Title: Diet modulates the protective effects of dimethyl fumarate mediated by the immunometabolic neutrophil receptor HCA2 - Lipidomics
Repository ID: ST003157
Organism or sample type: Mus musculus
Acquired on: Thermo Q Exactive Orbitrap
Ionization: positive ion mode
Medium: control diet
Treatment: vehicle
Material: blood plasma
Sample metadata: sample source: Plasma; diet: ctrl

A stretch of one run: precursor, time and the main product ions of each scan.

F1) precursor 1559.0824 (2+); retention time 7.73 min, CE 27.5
[595.4763, 49.2]  [616.1459, 20.9]  [619.4762, 63.3]  [645.4931, 58.0]  [646.4901, 44.6]  [719.4719, 60.4]  [720.4760, 25.8]  [769.4877, 32.4]  [778.5386, 100.0]  [779.5490, 44.5]  [802.5433, 35.1]  [828.5579, 32.2]  [918.9323, 22.0]  [987.6680, 25.1]

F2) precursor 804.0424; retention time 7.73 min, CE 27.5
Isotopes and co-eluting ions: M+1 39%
[86.0966, 5.4]  [91.9507, 1.9]  [125.0001, 1.4]  [146.9819, 4.1]  [184.0740, 100.0]  [620.4749, 3.9]

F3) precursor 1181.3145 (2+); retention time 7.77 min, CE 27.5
[493.3368, 9.1]  [573.4904, 22.5]  [595.4725, 100.0]  [596.4742, 38.6]  [623.5090, 11.1]  [645.4867, 85.4]  [646.4944, 30.7]  [719.4661, 68.3]  [720.4680, 22.1]  [769.4780, 35.6]  [778.5385, 74.6]  [779.5441, 22.7]  [828.5575, 31.4]  [1383.1494, 9.8]

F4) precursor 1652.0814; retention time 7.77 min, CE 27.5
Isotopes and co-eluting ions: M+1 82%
[127.0864, 8.1]  [146.9817, 48.1]  [328.3022, 11.9]  [363.4105, 13.8]  [595.4717, 72.9]  [645.4865, 100.0]  [683.0996, 13.6]  [696.1880, 15.9]  [719.4672, 24.1]  [769.4803, 40.8]  [778.5403, 37.8]  [828.5497, 43.9]  [1026.1871, 16.9]

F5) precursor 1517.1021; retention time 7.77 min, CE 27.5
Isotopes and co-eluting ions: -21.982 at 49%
[124.9216, 18.3]  [135.9070, 16.1]  [146.9829, 53.1]  [184.0753, 23.4]  [461.1894, 17.5]  [528.4738, 100.0]  [645.4867, 77.0]  [652.4670, 52.8]  [711.5388, 23.5]  [1256.9852, 23.3]

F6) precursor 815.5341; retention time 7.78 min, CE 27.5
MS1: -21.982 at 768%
[75.0371, 13.2]  [86.0968, 25.6]  [91.9529, 100.0]  [145.1203, 14.4]  [146.9824, 54.6]  [184.0742, 66.6]  [350.8031, 14.6]  [368.8594, 15.6]  [374.7551, 16.2]  [632.4801, 65.9]  [783.3898, 17.1]

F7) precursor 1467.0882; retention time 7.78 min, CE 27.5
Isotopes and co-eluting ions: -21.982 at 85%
[101.8838, 54.2]  [136.2712, 59.9]  [146.9825, 100.0]  [147.4288, 67.9]  [405.9571, 60.3]

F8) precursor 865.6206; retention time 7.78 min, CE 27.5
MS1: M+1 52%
[65.8835, 17.9]  [84.0492, 23.1]  [89.0602, 30.1]  [91.9488, 54.7]  [91.9545, 38.0]  [184.0742, 100.0]  [228.2427, 23.4]  [309.2816, 22.6]  [689.7958, 23.3]

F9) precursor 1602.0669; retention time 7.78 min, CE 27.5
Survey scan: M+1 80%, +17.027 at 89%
[141.2305, 27.8]  [146.9821, 66.6]  [181.2055, 27.8]  [184.0748, 43.8]  [264.8314, 33.7]  [297.8143, 29.4]  [595.4697, 100.0]  [600.7556, 42.4]  [645.4948, 60.0]  [720.4808, 40.6]  [768.7509, 40.4]  [862.4884, 38.5]  [1127.6154, 50.0]  [1137.4501, 42.2]

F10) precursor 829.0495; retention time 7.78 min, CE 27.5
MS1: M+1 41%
[67.0548, 2.8]  [81.0704, 4.4]  [86.0967, 50.9]  [91.9486, 5.7]  [91.9546, 4.1]  [93.0703, 3.2]  [121.1023, 2.8]  [146.9823, 100.0]  [337.2771, 8.1]  [489.2360, 3.4]  [623.5034, 7.2]  [645.4877, 96.4]  [646.4869, 18.4]  [769.4793, 12.1]

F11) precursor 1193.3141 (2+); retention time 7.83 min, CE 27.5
[595.4724, 44.3]  [619.4726, 88.1]  [620.4773, 35.2]  [645.4883, 100.0]  [646.4957, 26.8]  [719.4637, 35.2]  [743.4676, 45.5]  [744.4817, 20.1]  [769.4852, 32.1]  [778.5389, 36.9]  [802.5440, 33.7]  [803.5455, 24.0]  [828.5596, 38.8]  [829.5574, 17.7]

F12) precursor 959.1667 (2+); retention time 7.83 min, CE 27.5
[133.0864, 13.1]  [275.4972, 3.3]  [302.9068, 4.3]  [309.2798, 100.0]  [310.2831, 19.7]  [346.5603, 4.0]  [353.3093, 4.4]  [380.2807, 3.8]  [400.2699, 3.6]  [437.4334, 4.6]  [450.2076, 4.0]  [669.5149, 3.9]  [826.1964, 4.7]  [894.0363, 4.9]

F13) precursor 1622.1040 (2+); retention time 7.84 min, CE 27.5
[380.5638, 41.5]  [436.6761, 48.1]  [467.4157, 44.1]  [619.4725, 100.0]  [620.4685, 84.3]  [645.4871, 91.5]  [646.4938, 68.2]  [743.4615, 64.8]  [828.5607, 86.8]  [869.5943, 55.9]  [1556.0459, 63.0]  [2710.7424, 78.8]  [3002.0039, 74.8]

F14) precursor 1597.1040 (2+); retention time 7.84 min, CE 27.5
[224.6991, 38.0]  [276.1676, 40.6]  [344.2148, 50.7]  [344.2665, 47.2]  [619.4751, 88.1]  [645.4850, 94.1]  [646.4936, 65.7]  [728.9054, 54.2]  [828.5494, 100.0]  [1829.7703, 67.5]  [2097.0979, 86.9]  [2586.8777, 80.0]

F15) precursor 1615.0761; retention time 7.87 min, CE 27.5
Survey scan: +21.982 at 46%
[124.9999, 3.5]  [184.0740, 100.0]  [185.0775, 5.7]  [280.9791, 2.8]  [318.7759, 3.2]  [494.7435, 3.4]  [527.8466, 3.5]  [529.9685, 3.0]  [589.7930, 3.3]  [653.0405, 4.1]  [757.5574, 4.9]  [1034.7850, 4.4]  [1077.9363, 4.0]  [1103.9269, 4.0]

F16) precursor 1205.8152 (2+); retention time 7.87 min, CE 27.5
[180.0821, 10.9]  [313.0330, 10.7]  [387.0465, 12.6]  [552.5840, 12.7]  [619.4720, 100.0]  [620.4770, 26.7]  [645.4919, 61.1]  [743.4627, 34.6]  [769.4897, 17.8]  [802.5388, 37.0]  [803.5462, 18.7]  [828.5576, 21.0]  [1153.2742, 16.6]  [1731.5415, 17.3]

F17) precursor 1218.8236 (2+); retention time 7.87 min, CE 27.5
[180.9655, 19.4]  [349.1222, 23.6]  [386.7289, 23.6]  [605.5573, 28.8]  [619.4731, 87.6]  [645.4915, 100.0]  [646.4891, 46.8]  [769.4855, 41.9]  [828.5551, 72.4]  [1070.2561, 33.2]  [1074.4253, 32.2]  [1437.9104, 31.7]  [1772.7853, 32.4]  [2369.4353, 42.2]

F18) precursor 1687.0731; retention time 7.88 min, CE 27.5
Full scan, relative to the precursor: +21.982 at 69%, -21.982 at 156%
[116.9410, 4.6]  [145.4889, 6.4]  [146.9820, 23.6]  [184.0736, 21.5]  [184.1431, 7.1]  [282.9102, 8.1]  [305.6760, 8.8]  [412.4362, 8.9]  [645.4878, 100.0]  [646.4934, 40.0]  [681.5543, 11.6]  [769.4813, 21.4]  [1577.6102, 12.9]

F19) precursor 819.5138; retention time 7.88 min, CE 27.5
[60.0812, 1.0]  [86.0966, 5.7]  [91.9483, 1.7]  [91.9548, 1.5]  [125.0002, 1.7]  [162.9564, 1.9]  [184.0740, 100.0]  [185.0775, 11.9]

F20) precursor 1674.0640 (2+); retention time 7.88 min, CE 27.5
[384.1928, 58.2]  [565.9719, 88.7]  [619.4830, 100.0]  [719.4604, 75.3]  [2080.6223, 99.0]

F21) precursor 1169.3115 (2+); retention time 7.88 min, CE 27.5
[161.6671, 43.4]  [162.3419, 44.3]  [208.2603, 55.2]  [595.4767, 97.3]  [599.1468, 86.2]  [619.4789, 79.9]  [631.2361, 98.2]  [778.5317, 82.8]  [820.0814, 96.1]  [1391.0496, 100.0]

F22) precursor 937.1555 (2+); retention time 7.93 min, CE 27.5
[133.0858, 12.5]  [177.1123, 6.0]  [178.8153, 4.3]  [184.8389, 4.3]  [249.2541, 4.6]  [252.9129, 4.8]  [309.2795, 100.0]  [310.2847, 18.1]  [330.2691, 5.2]  [336.8561, 4.6]  [416.9054, 4.8]  [953.6777, 6.4]

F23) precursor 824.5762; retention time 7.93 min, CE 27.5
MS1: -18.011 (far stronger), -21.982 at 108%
[91.9506, 46.6]  [184.0741, 100.0]  [224.9524, 10.0]  [245.9244, 11.2]  [309.2806, 10.1]  [321.3224, 11.0]  [477.7733, 12.2]

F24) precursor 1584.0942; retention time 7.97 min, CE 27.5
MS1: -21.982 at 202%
[146.9822, 45.9]  [184.0742, 7.8]  [502.3335, 6.7]  [597.4943, 9.0]  [599.5083, 15.3]  [619.4720, 100.0]  [621.4879, 81.2]  [622.5010, 6.6]  [645.4944, 6.8]  [743.4636, 36.2]  [745.4829, 33.7]  [802.5455, 17.8]  [804.5546, 26.0]  [1164.6390, 6.8]

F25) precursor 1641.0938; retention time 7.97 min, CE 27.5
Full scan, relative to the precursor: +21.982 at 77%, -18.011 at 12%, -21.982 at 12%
[124.9996, 3.1]  [146.9824, 1.4]  [184.0739, 100.0]  [185.0772, 6.1]  [215.4701, 1.1]  [319.7943, 1.3]  [354.4973, 1.0]  [388.0810, 1.2]  [388.1267, 1.2]  [417.8752, 1.1]  [621.4869, 2.4]  [783.5764, 2.2]  [1317.6591, 1.4]  [1407.9229, 1.5]

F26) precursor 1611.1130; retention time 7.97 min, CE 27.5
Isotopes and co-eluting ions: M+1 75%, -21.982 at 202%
[146.9823, 87.9]  [184.0737, 26.2]  [599.5075, 19.0]  [600.5136, 18.4]  [621.4865, 91.3]  [622.4903, 63.1]  [645.4880, 100.0]  [646.4923, 64.2]  [745.4806, 40.2]  [746.4832, 19.4]  [769.4822, 32.9]  [770.4874, 24.5]  [804.5588, 27.8]  [805.5624, 25.4]

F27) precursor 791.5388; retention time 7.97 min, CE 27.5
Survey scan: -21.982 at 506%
[86.0967, 11.5]  [91.9486, 21.2]  [91.9552, 13.0]  [114.8558, 4.2]  [146.9825, 19.1]  [184.0740, 100.0]  [185.0768, 7.6]  [397.3929, 4.7]  [455.1505, 4.6]  [607.4655, 5.8]  [608.4763, 22.3]  [612.3574, 4.4]  [747.4523, 5.1]  [752.4780, 4.3]

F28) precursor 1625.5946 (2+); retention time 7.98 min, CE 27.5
[348.5375, 22.5]  [357.0697, 17.4]  [621.4850, 100.0]  [622.4937, 55.9]  [714.3892, 24.5]  [745.4814, 56.6]  [746.4912, 30.8]  [804.5529, 70.1]  [930.9069, 24.4]  [1031.6249, 25.2]  [1654.7590, 27.0]  [2776.4600, 33.0]  [3186.6150, 36.1]

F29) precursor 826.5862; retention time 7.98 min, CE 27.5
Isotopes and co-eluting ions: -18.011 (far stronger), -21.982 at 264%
[86.0967, 13.0]  [89.0598, 3.5]  [91.0670, 3.5]  [91.9506, 31.4]  [125.0004, 4.2]  [146.9824, 7.6]  [184.0739, 100.0]  [212.2364, 4.2]  [441.2386, 4.1]  [507.6802, 6.5]  [643.4587, 4.0]  [643.5267, 11.7]  [748.5707, 5.7]  [751.0391, 4.7]

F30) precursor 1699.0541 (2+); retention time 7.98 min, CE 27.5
[297.5946, 20.4]  [374.7968, 20.1]  [621.4857, 100.0]  [622.4953, 75.1]  [745.4813, 77.1]  [804.5630, 97.6]  [805.5630, 41.3]  [828.5561, 25.7]  [1117.9713, 29.7]  [1664.1091, 30.4]  [2658.9797, 33.0]

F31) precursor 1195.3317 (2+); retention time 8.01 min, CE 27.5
[198.0896, 2.9]  [465.2428, 3.8]  [599.5067, 16.5]  [600.5110, 11.1]  [621.4872, 100.0]  [622.4911, 55.3]  [622.5873, 3.2]  [623.4935, 8.5]  [745.4816, 43.1]  [746.4840, 30.9]  [747.4868, 6.2]  [804.5536, 52.7]  [805.5563, 38.7]  [806.5624, 7.9]

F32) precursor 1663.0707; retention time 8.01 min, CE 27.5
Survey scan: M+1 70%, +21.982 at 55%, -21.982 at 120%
[146.9823, 69.7]  [158.7878, 6.4]  [184.0740, 34.0]  [185.7241, 7.8]  [282.0613, 9.9]  [595.4708, 23.5]  [599.5074, 21.3]  [621.4888, 100.0]  [622.4965, 16.9]  [719.4686, 16.3]  [745.4799, 45.3]  [804.5577, 41.2]  [901.0097, 12.0]  [1280.0416, 13.5]

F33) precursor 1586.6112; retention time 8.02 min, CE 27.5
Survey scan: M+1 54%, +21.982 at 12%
[146.9823, 46.5]  [184.0740, 9.4]  [198.0897, 4.4]  [465.2401, 5.1]  [502.3309, 2.1]  [599.5054, 21.6]  [600.5068, 2.7]  [620.4752, 2.4]  [621.4872, 100.0]  [622.4910, 14.9]  [745.4802, 39.8]  [746.4771, 5.7]  [804.5537, 32.7]  [805.5567, 4.6]

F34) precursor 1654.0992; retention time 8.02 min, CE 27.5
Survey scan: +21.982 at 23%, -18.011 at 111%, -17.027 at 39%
[146.9821, 60.4]  [184.0739, 15.5]  [410.7683, 12.1]  [471.4954, 12.4]  [599.5082, 17.4]  [605.9686, 13.0]  [621.4849, 100.0]  [622.4926, 43.8]  [645.8442, 12.8]  [745.4763, 45.8]  [746.4841, 27.9]  [804.5571, 28.9]  [805.5601, 33.4]  [1526.7131, 15.8]

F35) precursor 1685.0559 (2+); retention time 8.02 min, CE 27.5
[365.7171, 12.7]  [434.9680, 13.2]  [506.6932, 13.3]  [526.3199, 14.9]  [537.5092, 14.0]  [566.9182, 17.4]  [599.5043, 17.7]  [621.4890, 84.8]  [745.4832, 66.3]  [778.5284, 15.3]  [804.5529, 100.0]  [805.5579, 23.6]  [1129.1300, 16.5]  [1793.8322, 17.9]

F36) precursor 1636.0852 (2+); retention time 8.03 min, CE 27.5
[595.4747, 25.8]  [621.4890, 100.0]  [622.4926, 24.6]  [671.5061, 30.9]  [719.4728, 19.7]  [745.4816, 53.8]  [746.4929, 24.9]  [778.5385, 23.8]  [804.5565, 76.7]  [805.5590, 25.4]  [854.5820, 19.7]  [1311.1855, 18.4]  [1403.1591, 21.8]  [2758.1941, 19.5]

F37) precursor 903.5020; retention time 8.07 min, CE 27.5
[89.0600, 16.7]  [91.9520, 100.0]  [131.8389, 11.1]  [133.0872, 10.8]  [219.7998, 11.4]  [223.7525, 11.4]  [238.7398, 11.8]  [286.9912, 93.2]  [309.2783, 14.4]  [496.2308, 13.1]

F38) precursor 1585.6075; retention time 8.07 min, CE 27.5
[146.9823, 70.9]  [184.0739, 15.8]  [369.3402, 7.0]  [386.1736, 7.5]  [595.4780, 11.2]  [599.5078, 22.0]  [619.4729, 28.7]  [620.4761, 26.3]  [621.4878, 100.0]  [622.4948, 15.9]  [646.4925, 10.1]  [688.3671, 9.5]  [745.4763, 39.6]  [804.5488, 39.4]

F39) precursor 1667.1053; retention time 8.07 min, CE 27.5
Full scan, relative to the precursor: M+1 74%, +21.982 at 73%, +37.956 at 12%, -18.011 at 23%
[134.7405, 3.1]  [146.9824, 5.1]  [182.0301, 2.6]  [184.0739, 100.0]  [208.7599, 3.3]  [621.4969, 7.7]  [622.5005, 6.7]  [676.4895, 4.3]  [746.4819, 5.7]  [782.5861, 4.8]  [1196.0143, 5.5]

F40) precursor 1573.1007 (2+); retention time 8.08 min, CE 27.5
[242.7262, 18.3]  [245.0519, 18.8]  [505.2203, 22.4]  [595.4724, 32.1]  [608.4771, 30.6]  [621.4860, 100.0]  [622.4927, 36.0]  [745.4827, 83.6]  [790.5353, 42.8]  [804.5538, 99.6]  [805.5618, 57.2]  [2625.5554, 29.6]

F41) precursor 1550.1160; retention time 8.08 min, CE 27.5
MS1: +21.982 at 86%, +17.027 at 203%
[130.3296, 4.6]  [162.7779, 5.3]  [184.0739, 100.0]  [371.0746, 5.9]  [413.3423, 6.5]  [772.7217, 6.6]

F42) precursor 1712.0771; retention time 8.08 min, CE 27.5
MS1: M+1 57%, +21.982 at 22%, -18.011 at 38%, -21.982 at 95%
[146.9818, 75.0]  [177.2113, 17.5]  [177.5262, 13.8]  [184.0744, 15.6]  [208.9461, 15.5]  [228.6618, 14.3]  [246.7608, 16.2]  [255.1690, 15.4]  [367.4725, 17.9]  [599.5119, 39.6]  [621.4860, 100.0]  [622.4948, 48.3]  [745.4799, 36.9]  [746.4885, 27.5]

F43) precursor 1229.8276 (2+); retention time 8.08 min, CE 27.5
[168.9373, 8.1]  [201.4771, 9.3]  [239.0417, 10.0]  [498.0859, 15.7]  [621.4858, 100.0]  [622.4947, 32.0]  [745.4895, 54.1]  [746.4831, 25.6]  [804.5529, 79.9]  [805.5551, 34.0]  [1722.8978, 24.8]  [2208.3862, 19.9]  [2314.8223, 21.8]

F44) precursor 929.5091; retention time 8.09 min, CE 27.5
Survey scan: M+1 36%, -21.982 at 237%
[89.0602, 6.2]  [91.9499, 18.9]  [105.0053, 3.7]  [125.0731, 5.1]  [130.1340, 3.6]  [136.1315, 4.6]  [286.9910, 100.0]  [302.2615, 4.4]  [305.0022, 7.2]  [361.3441, 5.1]  [614.2393, 5.6]  [645.8706, 5.0]  [929.5092, 19.5]

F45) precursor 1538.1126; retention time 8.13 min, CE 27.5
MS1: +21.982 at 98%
[125.0007, 3.3]  [146.9830, 1.6]  [184.0739, 100.0]  [264.5413, 1.7]  [298.1993, 1.6]  [386.0433, 1.9]  [756.5532, 2.1]  [1370.4303, 2.1]

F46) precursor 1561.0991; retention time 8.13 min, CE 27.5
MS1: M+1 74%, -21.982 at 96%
[146.9822, 100.0]  [184.0739, 20.6]  [595.4738, 72.3]  [596.4748, 30.4]  [621.4836, 74.5]  [622.4919, 42.0]  [719.4655, 40.0]  [745.4752, 31.3]  [778.5419, 27.2]  [779.5352, 21.9]  [804.5591, 20.9]  [805.5602, 20.0]  [1355.3892, 17.9]  [1374.8832, 16.8]

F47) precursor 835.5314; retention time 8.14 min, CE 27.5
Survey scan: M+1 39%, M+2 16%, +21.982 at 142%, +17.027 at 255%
[71.0855, 2.3]  [81.0704, 3.6]  [86.0969, 4.8]  [86.9441, 3.0]  [91.9491, 9.0]  [125.0008, 3.2]  [146.9816, 2.4]  [184.0740, 100.0]  [185.0774, 29.7]  [186.0784, 17.3]  [313.2756, 4.3]  [315.0722, 2.4]  [575.5095, 5.6]  [687.7235, 2.7]

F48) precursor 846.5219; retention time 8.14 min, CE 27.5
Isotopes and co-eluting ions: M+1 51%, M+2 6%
[86.0968, 37.3]  [91.9489, 12.7]  [91.9550, 6.9]  [146.9822, 100.0]  [184.0737, 28.5]  [188.0089, 4.8]  [222.0140, 7.6]  [404.1297, 5.0]  [463.2199, 7.7]  [573.4927, 24.8]  [595.4716, 90.9]  [687.5438, 5.3]  [719.4655, 40.8]  [778.5394, 25.8]

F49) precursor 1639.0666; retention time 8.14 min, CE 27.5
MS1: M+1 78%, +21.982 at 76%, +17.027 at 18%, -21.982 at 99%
[114.7277, 7.6]  [146.9816, 63.2]  [146.9912, 9.1]  [169.9690, 10.5]  [184.0737, 59.2]  [201.9096, 11.8]  [621.4891, 100.0]  [745.4818, 47.4]  [804.5592, 39.7]  [1199.2856, 18.7]  [1344.0782, 20.1]

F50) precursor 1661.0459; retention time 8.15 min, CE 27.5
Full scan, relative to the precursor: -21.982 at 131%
[139.0037, 11.7]  [146.9819, 55.1]  [161.5041, 13.0]  [165.7583, 14.5]  [171.9856, 13.0]  [215.9285, 16.3]  [488.8260, 21.5]  [618.3565, 20.5]  [621.4855, 100.0]  [671.5072, 23.7]  [745.4850, 35.2]  [778.5525, 30.4]  [804.5601, 32.7]  [1006.7327, 22.7]

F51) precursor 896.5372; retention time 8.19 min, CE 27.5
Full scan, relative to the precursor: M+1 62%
[86.0968, 27.6]  [87.9245, 7.6]  [91.9503, 33.4]  [146.9821, 44.9]  [169.8621, 10.0]  [309.2799, 9.0]  [623.5050, 15.0]  [645.4879, 100.0]  [710.4991, 9.0]  [769.4757, 25.0]

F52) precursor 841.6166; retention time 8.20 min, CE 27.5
[84.0517, 18.4]  [91.9499, 50.4]  [127.0499, 22.0]  [146.9821, 29.5]  [151.0234, 21.0]  [184.0741, 100.0]  [299.9623, 28.1]  [376.6933, 26.1]

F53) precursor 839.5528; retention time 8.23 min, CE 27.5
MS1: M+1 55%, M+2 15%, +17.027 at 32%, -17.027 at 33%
[59.9398, 29.7]  [76.8835, 28.0]  [86.0969, 53.5]  [89.0601, 49.0]  [90.1002, 32.0]  [91.9487, 100.0]  [91.9549, 78.7]  [146.9825, 78.7]  [184.0746, 44.4]  [204.0765, 33.4]  [780.5102, 60.7]  [801.8106, 40.6]

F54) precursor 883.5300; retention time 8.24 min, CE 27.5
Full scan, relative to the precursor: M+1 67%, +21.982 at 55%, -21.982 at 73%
[81.0700, 3.3]  [91.9495, 9.0]  [95.0854, 3.9]  [184.0739, 76.5]  [185.0771, 9.7]  [283.0198, 100.0]  [289.8638, 3.0]  [324.0469, 3.4]  [601.5203, 13.3]  [623.5010, 4.2]  [688.2064, 3.1]  [729.2356, 3.2]  [854.2249, 3.6]  [862.8513, 3.4]

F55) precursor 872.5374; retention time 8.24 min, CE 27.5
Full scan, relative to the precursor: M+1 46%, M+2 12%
[86.0966, 38.5]  [91.9535, 27.1]  [146.9820, 100.0]  [309.2818, 7.9]  [600.5063, 26.0]  [621.4854, 15.9]  [622.4940, 91.4]  [703.9989, 8.4]  [746.4800, 34.3]  [805.5475, 29.2]

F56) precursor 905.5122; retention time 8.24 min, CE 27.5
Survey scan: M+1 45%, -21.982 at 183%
[89.0601, 8.0]  [91.9510, 38.0]  [133.0864, 5.2]  [146.9831, 4.6]  [190.0846, 4.2]  [286.9908, 100.0]  [305.0011, 9.0]  [561.7031, 5.0]  [704.5392, 5.0]  [905.5115, 22.1]

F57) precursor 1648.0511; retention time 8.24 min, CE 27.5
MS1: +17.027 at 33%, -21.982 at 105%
[146.9825, 100.0]  [177.9099, 33.1]  [178.1397, 29.4]  [178.8059, 24.0]  [271.6739, 28.1]  [346.6745, 42.5]  [392.7411, 34.7]  [554.6369, 42.6]  [595.4775, 43.3]  [621.4841, 83.3]  [622.4927, 59.2]  [1043.2083, 46.1]  [1256.0154, 40.9]  [1359.5541, 48.1]

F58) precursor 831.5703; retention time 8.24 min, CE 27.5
[86.0969, 6.1]  [89.0598, 4.1]  [91.9518, 13.7]  [146.9823, 6.9]  [184.0740, 100.0]  [185.0774, 13.8]  [198.1707, 3.1]  [209.1607, 3.0]  [246.1216, 3.7]  [378.7177, 3.5]  [380.7965, 3.4]  [430.3008, 3.6]  [484.7161, 3.0]  [648.4951, 7.8]

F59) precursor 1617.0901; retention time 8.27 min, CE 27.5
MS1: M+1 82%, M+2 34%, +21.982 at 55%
[141.6989, 9.7]  [146.9819, 17.2]  [184.0740, 100.0]  [199.7215, 10.5]  [208.5078, 10.7]  [280.6581, 13.5]  [383.3695, 13.8]  [478.5185, 13.7]  [585.0092, 15.0]  [595.4747, 22.1]  [799.7621, 14.8]  [813.9305, 18.1]  [892.3401, 17.1]  [942.0944, 17.5]

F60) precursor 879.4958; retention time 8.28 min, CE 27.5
[65.0887, 12.2]  [87.0013, 14.3]  [91.9490, 30.7]  [91.9548, 27.9]  [133.0871, 16.6]  [286.9912, 100.0]  [309.2809, 26.6]  [699.7906, 17.4]
